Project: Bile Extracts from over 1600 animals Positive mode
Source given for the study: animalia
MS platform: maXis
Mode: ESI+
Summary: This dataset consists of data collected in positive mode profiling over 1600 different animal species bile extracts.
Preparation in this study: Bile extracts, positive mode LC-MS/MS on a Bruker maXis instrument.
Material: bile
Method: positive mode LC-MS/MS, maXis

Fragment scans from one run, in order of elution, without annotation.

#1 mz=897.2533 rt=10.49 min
mass=158.9636 | intensity=38,
mass=216.9269 | intensity=71,
mass=226.9207 | intensity=69,
mass=226.9528 | intensity=231,
mass=294.9331 | intensity=38,
mass=299.0651 | intensity=59,
mass=301.1449 | intensity=50,
mass=352.8944 | intensity=54,
mass=357.0769 | intensity=33,
mass=359.0024 | intensity=33,
mass=362.9107 | intensity=53,
mass=363.0156 | intensity=40,
mass=420.8869 | intensity=38,
mass=893.1926 | intensity=33,
mass=894.2128 | intensity=33,
mass=895.1432 | intensity=39,
mass=895.2003 | intensity=58,
mass=897.2579 | intensity=999

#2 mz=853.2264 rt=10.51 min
mass=158.9699 | intensity=267,
mass=177.0771 | intensity=65,
mass=226.9525 | intensity=251,
mass=243.9380 | intensity=76,
mass=299.0501 | intensity=69,
mass=310.9235 | intensity=70,
mass=311.9396 | intensity=60,
mass=355.0193 | intensity=64,
mass=356.0733 | intensity=60,
mass=358.0592 | intensity=71,
mass=430.8850 | intensity=58,
mass=447.8975 | intensity=121,
mass=849.1985 | intensity=145,
mass=849.2477 | intensity=280,
mass=850.0709 | intensity=88,
mass=850.2149 | intensity=411,
mass=851.2315 | intensity=400,
mass=853.2266 | intensity=999

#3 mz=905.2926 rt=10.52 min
mass=158.9697 | intensity=159,
mass=167.0619 | intensity=49,
mass=226.9540 | intensity=999,
mass=294.9353 | intensity=81,
mass=355.0652 | intensity=75,
mass=362.9199 | intensity=284,
mass=430.9103 | intensity=199,
mass=498.8849 | intensity=93,
mass=683.1982 | intensity=325,
mass=684.2056 | intensity=116,
mass=685.2067 | intensity=158,
mass=836.6057 | intensity=46,
mass=836.6662 | intensity=158,
mass=837.6766 | intensity=93,
mass=901.1662 | intensity=48,
mass=902.2434 | intensity=55,
mass=903.1965 | intensity=85,
mass=905.2983 | intensity=411

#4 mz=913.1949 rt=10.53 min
mass=158.9686 | intensity=63,
mass=200.9485 | intensity=58,
mass=216.9249 | intensity=80,
mass=226.9561 | intensity=155,
mass=227.9447 | intensity=52,
mass=301.1482 | intensity=48,
mass=306.0289 | intensity=38,
mass=324.8904 | intensity=35,
mass=336.9208 | intensity=56,
mass=355.0724 | intensity=82,
mass=356.0730 | intensity=60,
mass=357.0704 | intensity=36,
mass=373.1020 | intensity=61,
mass=375.0841 | intensity=44,
mass=849.2498 | intensity=35,
mass=909.2274 | intensity=40,
mass=911.1849 | intensity=55,
mass=913.1975 | intensity=999

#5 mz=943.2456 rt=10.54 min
mass=158.9646 | intensity=100,
mass=174.9573 | intensity=40,
mass=226.9528 | intensity=238,
mass=227.9715 | intensity=37,
mass=237.0794 | intensity=52,
mass=294.9394 | intensity=68,
mass=300.0592 | intensity=46,
mass=301.1268 | intensity=63,
mass=355.0719 | intensity=50,
mass=356.0322 | intensity=51,
mass=357.0648 | intensity=37,
mass=359.0121 | intensity=59,
mass=373.1000 | intensity=34,
mass=421.2450 | intensity=35,
mass=940.2585 | intensity=44,
mass=941.2203 | intensity=77,
mass=941.2593 | intensity=92,
mass=943.2405 | intensity=999

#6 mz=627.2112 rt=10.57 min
mass=158.9642 | intensity=36,
mass=200.9554 | intensity=27,
mass=216.9099 | intensity=44,
mass=218.9227 | intensity=73,
mass=226.9535 | intensity=131,
mass=299.1849 | intensity=26,
mass=301.1415 | intensity=999,
mass=302.1432 | intensity=230,
mass=340.3705 | intensity=30,
mass=342.1675 | intensity=37,
mass=349.0166 | intensity=33,
mass=349.0577 | intensity=116,
mass=350.0688 | intensity=36,
mass=625.4773 | intensity=23,
mass=625.5402 | intensity=38

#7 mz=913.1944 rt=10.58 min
mass=216.9198 | intensity=13,
mass=223.0653 | intensity=25,
mass=224.0694 | intensity=13,
mass=225.0491 | intensity=15,
mass=226.9541 | intensity=44,
mass=299.0470 | intensity=19,
mass=301.0605 | intensity=13,
mass=355.0686 | intensity=51,
mass=356.0629 | intensity=25,
mass=357.0694 | intensity=35,
mass=359.0264 | intensity=25,
mass=371.0988 | intensity=15,
mass=372.1024 | intensity=13,
mass=374.0834 | intensity=14,
mass=430.0860 | intensity=15,
mass=911.1791 | intensity=14,
mass=911.2277 | intensity=18,
mass=913.1963 | intensity=999

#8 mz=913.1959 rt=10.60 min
mass=223.0620 | intensity=9,
mass=225.0462 | intensity=8,
mass=226.9606 | intensity=14,
mass=285.0114 | intensity=8,
mass=299.0619 | intensity=24,
mass=300.0747 | intensity=14,
mass=355.0677 | intensity=26,
mass=356.0641 | intensity=28,
mass=357.0675 | intensity=20,
mass=359.0287 | intensity=25,
mass=360.0314 | intensity=10,
mass=361.0276 | intensity=14,
mass=371.1029 | intensity=20,
mass=372.0972 | intensity=12,
mass=373.0915 | intensity=13,
mass=374.0849 | intensity=8,
mass=429.0843 | intensity=9,
mass=913.1956 | intensity=999

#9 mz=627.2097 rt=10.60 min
mass=158.9557 | intensity=25,
mass=200.9538 | intensity=39,
mass=216.9073 | intensity=36,
mass=216.9269 | intensity=43,
mass=218.9229 | intensity=36,
mass=226.9599 | intensity=54,
mass=294.9485 | intensity=25,
mass=299.1896 | intensity=26,
mass=301.1381 | intensity=999,
mass=302.1416 | intensity=166,
mass=349.0576 | intensity=154,
mass=350.0548 | intensity=28,
mass=624.6043 | intensity=23,
mass=625.5350 | intensity=25

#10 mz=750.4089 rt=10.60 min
mass=216.9264 | intensity=30,
mass=218.9205 | intensity=22,
mass=226.9539 | intensity=81,
mass=227.9587 | intensity=32,
mass=270.9890 | intensity=40,
mass=616.3950 | intensity=21,
mass=616.5629 | intensity=237,
mass=617.4481 | intensity=28,
mass=617.5634 | intensity=50,
mass=693.3651 | intensity=32,
mass=709.2067 | intensity=42,
mass=709.3829 | intensity=999,
mass=710.3834 | intensity=443,
mass=711.3861 | intensity=389,
mass=712.3839 | intensity=146,
mass=713.3817 | intensity=21,
mass=750.3983 | intensity=58

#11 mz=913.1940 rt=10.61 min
mass=223.0694 | intensity=14,
mass=226.9464 | intensity=10,
mass=285.0083 | intensity=12,
mass=299.0604 | intensity=26,
mass=300.0631 | intensity=14,
mass=301.0621 | intensity=9,
mass=355.0695 | intensity=42,
mass=356.0686 | intensity=22,
mass=357.0681 | intensity=23,
mass=358.0600 | intensity=8,
mass=359.0252 | intensity=15,
mass=360.0273 | intensity=12,
mass=361.0227 | intensity=9,
mass=371.0998 | intensity=10,
mass=372.0985 | intensity=8,
mass=373.0959 | intensity=10,
mass=429.0897 | intensity=9,
mass=913.1927 | intensity=999

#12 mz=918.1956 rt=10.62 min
mass=914.1970 | intensity=492,
mass=914.9536 | intensity=27,
mass=915.1928 | intensity=999,
mass=916.1934 | intensity=798,
mass=918.1867 | intensity=189

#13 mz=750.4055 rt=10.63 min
mass=158.9653 | intensity=83,
mass=216.9258 | intensity=74,
mass=226.9544 | intensity=146,
mass=270.9692 | intensity=42,
mass=545.1158 | intensity=34,
mass=616.3688 | intensity=35,
mass=616.5696 | intensity=182,
mass=617.5690 | intensity=50,
mass=655.2799 | intensity=35,
mass=693.3391 | intensity=42,
mass=694.3453 | intensity=35,
mass=709.3800 | intensity=999,
mass=710.3840 | intensity=268,
mass=711.3749 | intensity=397,
mass=712.3683 | intensity=93,
mass=712.4059 | intensity=113,
mass=713.1400 | intensity=48,
mass=750.4073 | intensity=52

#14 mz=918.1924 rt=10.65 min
mass=913.1929 | intensity=22,
mass=914.1923 | intensity=460,
mass=915.1938 | intensity=999,
mass=915.9799 | intensity=34,
mass=916.1931 | intensity=789,
mass=918.1921 | intensity=207

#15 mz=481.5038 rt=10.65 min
mass=186.2226 | intensity=344,
mass=208.9740 | intensity=55,
mass=214.2189 | intensity=57,
mass=214.2495 | intensity=141,
mass=215.2640 | intensity=51,
mass=242.2809 | intensity=285,
mass=270.3162 | intensity=295,
mass=272.3207 | intensity=60,
mass=276.9481 | intensity=57,
mass=285.1962 | intensity=99,
mass=313.2187 | intensity=84,
mass=481.5029 | intensity=999

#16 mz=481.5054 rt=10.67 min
mass=163.0608 | intensity=47,
mass=186.1919 | intensity=64,
mass=186.2221 | intensity=202,
mass=214.1902 | intensity=44,
mass=214.2527 | intensity=184,
mass=242.2832 | intensity=197,
mass=270.3107 | intensity=241,
mass=271.3098 | intensity=102,
mass=275.1183 | intensity=52,
mass=285.2005 | intensity=57,
mass=287.1910 | intensity=45,
mass=313.2321 | intensity=85,
mass=349.0551 | intensity=49,
mass=481.5023 | intensity=999

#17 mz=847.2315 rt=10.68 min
mass=105.0430 | intensity=54,
mass=123.0779 | intensity=44,
mass=135.0086 | intensity=49,
mass=156.9619 | intensity=44,
mass=158.9665 | intensity=79,
mass=200.9502 | intensity=265,
mass=216.9294 | intensity=59,
mass=226.9489 | intensity=222,
mass=243.9414 | intensity=44,
mass=294.9236 | intensity=44,
mass=301.1454 | intensity=60,
mass=336.9326 | intensity=79,
mass=472.8974 | intensity=44,
mass=521.5306 | intensity=58,
mass=713.4614 | intensity=70,
mass=845.1472 | intensity=67,
mass=845.2313 | intensity=163,
mass=847.2314 | intensity=999

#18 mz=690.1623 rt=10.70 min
mass=158.9710 | intensity=116,
mass=167.0582 | intensity=70,
mass=216.9256 | intensity=406,
mass=225.0450 | intensity=87,
mass=226.0515 | intensity=83,
mass=226.9548 | intensity=238,
mass=239.1011 | intensity=77,
mass=240.0986 | intensity=98,
mass=241.0978 | intensity=77,
mass=359.0318 | intensity=106,
mass=360.0287 | intensity=85,
mass=361.0307 | intensity=203,
mass=362.0211 | intensity=150,
mass=413.2564 | intensity=76,
mass=420.9968 | intensity=69,
mass=686.4323 | intensity=124,
mass=687.4398 | intensity=131,
mass=690.1566 | intensity=999

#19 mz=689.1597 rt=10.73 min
mass=167.0631 | intensity=79,
mass=216.9297 | intensity=87,
mass=225.0447 | intensity=162,
mass=226.9514 | intensity=219,
mass=240.0931 | intensity=95,
mass=300.0685 | intensity=101,
mass=301.0618 | intensity=78,
mass=356.0738 | intensity=109,
mass=357.0757 | intensity=78,
mass=359.0312 | intensity=185,
mass=360.0254 | intensity=114,
mass=361.0280 | intensity=134,
mass=362.0121 | intensity=75,
mass=362.0329 | intensity=75,
mass=685.4419 | intensity=110,
mass=686.4299 | intensity=189,
mass=687.4551 | intensity=88,
mass=689.1553 | intensity=999

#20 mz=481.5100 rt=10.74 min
mass=107.9672 | intensity=47,
mass=170.0752 | intensity=47,
mass=186.2089 | intensity=106,
mass=186.2274 | intensity=121,
mass=210.9873 | intensity=48,
mass=213.0146 | intensity=72,
mass=214.2543 | intensity=108,
mass=242.2884 | intensity=61,
mass=256.2612 | intensity=168,
mass=268.2930 | intensity=57,
mass=270.3227 | intensity=143,
mass=283.1294 | intensity=48,
mass=284.2595 | intensity=112,
mass=284.2954 | intensity=314,
mass=285.2955 | intensity=154,
mass=414.9819 | intensity=47,
mass=479.2670 | intensity=58,
mass=481.5101 | intensity=999

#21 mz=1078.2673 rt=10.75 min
mass=167.0537 | intensity=13,
mass=226.9514 | intensity=37,
mass=285.0163 | intensity=17,
mass=301.0639 | intensity=13,
mass=355.0710 | intensity=42,
mass=356.0686 | intensity=20,
mass=357.0604 | intensity=16,
mass=359.0101 | intensity=25,
mass=359.0349 | intensity=30,
mass=361.0263 | intensity=21,
mass=371.1034 | intensity=28,
mass=373.0846 | intensity=13,
mass=429.0700 | intensity=15,
mass=430.0807 | intensity=13,
mass=445.1039 | intensity=13,
mass=447.1288 | intensity=15,
mass=498.9006 | intensity=21,
mass=1078.2695 | intensity=999

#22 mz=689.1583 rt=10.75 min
mass=167.0587 | intensity=116,
mass=169.0538 | intensity=106,
mass=225.0519 | intensity=168,
mass=226.9567 | intensity=154,
mass=227.0401 | intensity=122,
mass=239.0919 | intensity=119,
mass=301.0609 | intensity=102,
mass=355.0648 | intensity=109,
mass=359.0306 | intensity=215,
mass=360.0295 | intensity=201,
mass=361.0231 | intensity=185,
mass=362.0199 | intensity=118,
mass=430.0884 | intensity=89,
mass=431.0878 | intensity=105,
mass=647.5219 | intensity=104,
mass=685.4359 | intensity=163,
mass=686.4474 | intensity=234,
mass=689.1580 | intensity=999

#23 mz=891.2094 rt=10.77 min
mass=158.9677 | intensity=76,
mass=226.9505 | intensity=110,
mass=270.9761 | intensity=42,
mass=300.0368 | intensity=30,
mass=301.1410 | intensity=32,
mass=348.9878 | intensity=29,
mass=488.8654 | intensity=25,
mass=616.5401 | intensity=26,
mass=888.2499 | intensity=27,
mass=889.1788 | intensity=43,
mass=889.2193 | intensity=40,
mass=889.2808 | intensity=25,
mass=891.2117 | intensity=999

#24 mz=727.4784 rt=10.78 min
mass=167.0608 | intensity=13,
mass=218.9191 | intensity=20,
mass=226.9415 | intensity=48,
mass=239.0875 | intensity=18,
mass=299.0641 | intensity=13,
mass=355.0680 | intensity=19,
mass=429.0934 | intensity=14,
mass=674.3260 | intensity=15,
mass=685.4326 | intensity=136,
mass=686.4333 | intensity=34,
mass=687.4240 | intensity=13,
mass=687.4699 | intensity=19,
mass=724.7698 | intensity=18,
mass=725.2324 | intensity=14,
mass=725.3824 | intensity=17,
mass=725.4711 | intensity=48,
mass=725.7734 | intensity=21,
mass=727.4768 | intensity=999

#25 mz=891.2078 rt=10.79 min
mass=158.9739 | intensity=76,
mass=202.9542 | intensity=38,
mass=226.9530 | intensity=263,
mass=261.0776 | intensity=41,
mass=270.9872 | intensity=42,
mass=281.0545 | intensity=38,
mass=294.9467 | intensity=39,
mass=299.0656 | intensity=44,
mass=344.9930 | intensity=41,
mass=347.1880 | intensity=38,
mass=359.0179 | intensity=41,
mass=623.0224 | intensity=38,
mass=825.5020 | intensity=37,
mass=888.2439 | intensity=66,
mass=889.1550 | intensity=83,
mass=889.2003 | intensity=92,
mass=889.2477 | intensity=105,
mass=891.2042 | intensity=999

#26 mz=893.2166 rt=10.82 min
mass=158.9685 | intensity=12,
mass=216.9244 | intensity=14,
mass=226.9534 | intensity=58,
mass=227.0474 | intensity=11,
mass=281.0026 | intensity=16,
mass=301.1415 | intensity=14,
mass=352.9065 | intensity=21,
mass=355.0470 | intensity=16,
mass=360.0400 | intensity=14,
mass=362.9238 | intensity=15,
mass=429.1094 | intensity=11,
mass=824.6451 | intensity=11,
mass=889.2086 | intensity=11,
mass=890.1993 | intensity=19,
mass=890.2489 | intensity=16,
mass=891.0491 | intensity=16,
mass=891.2053 | intensity=144,
mass=893.2195 | intensity=999

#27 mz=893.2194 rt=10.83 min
mass=158.9691 | intensity=28,
mass=216.9210 | intensity=19,
mass=226.9537 | intensity=61,
mass=301.1415 | intensity=16,
mass=349.0648 | intensity=12,
mass=430.0924 | intensity=9,
mass=543.1018 | intensity=15,
mass=865.2426 | intensity=9,
mass=866.2502 | intensity=13,
mass=889.1624 | intensity=10,
mass=889.2216 | intensity=9,
mass=890.2063 | intensity=9,
mass=890.2560 | intensity=12,
mass=891.0524 | intensity=11,
mass=891.1141 | intensity=21,
mass=891.2028 | intensity=139,
mass=891.3090 | intensity=17,
mass=893.2222 | intensity=999

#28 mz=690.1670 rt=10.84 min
mass=135.0066 | intensity=249,
mass=158.9710 | intensity=491,
mass=167.0491 | intensity=133,
mass=216.9228 | intensity=466,
mass=226.9445 | intensity=672,
mass=229.0457 | intensity=122,
mass=240.1001 | intensity=201,
mass=241.0836 | intensity=145,
mass=349.9515 | intensity=132,
mass=360.0231 | intensity=142,
mass=361.0240 | intensity=230,
mass=362.0244 | intensity=166,
mass=362.9272 | intensity=117,
mass=686.4269 | intensity=174,
mass=687.4296 | intensity=144,
mass=687.5720 | intensity=145,
mass=687.7610 | intensity=125,
mass=690.1702 | intensity=999

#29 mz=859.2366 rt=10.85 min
mass=135.0024 | intensity=73,
mass=153.1407 | intensity=104,
mass=158.9669 | intensity=130,
mass=200.9538 | intensity=67,
mass=216.9289 | intensity=85,
mass=226.9537 | intensity=315,
mass=243.9382 | intensity=102,
mass=244.9756 | intensity=90,
mass=284.9902 | intensity=72,
mass=319.2153 | intensity=64,
mass=351.1443 | intensity=60,
mass=504.9554 | intensity=63,
mass=725.4614 | intensity=65,
mass=727.4825 | intensity=243,
mass=855.7145 | intensity=73,
mass=857.3181 | intensity=78,
mass=857.7111 | intensity=69,
mass=859.2350 | intensity=999

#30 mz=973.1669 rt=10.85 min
mass=226.9566 | intensity=999,
mass=294.9351 | intensity=154,
mass=300.0299 | intensity=58,
mass=355.0632 | intensity=86,
mass=362.9203 | intensity=353,
mass=363.9196 | intensity=89,
mass=430.8332 | intensity=97,
mass=430.9131 | intensity=431,
mass=498.8922 | intensity=99,
mass=566.8570 | intensity=89,
mass=566.8969 | intensity=57,
mass=634.8918 | intensity=68,
mass=836.6259 | intensity=64,
mass=907.7797 | intensity=103,
mass=908.7798 | intensity=71,
mass=971.2104 | intensity=58,
mass=971.2604 | intensity=61,
mass=973.1608 | intensity=613
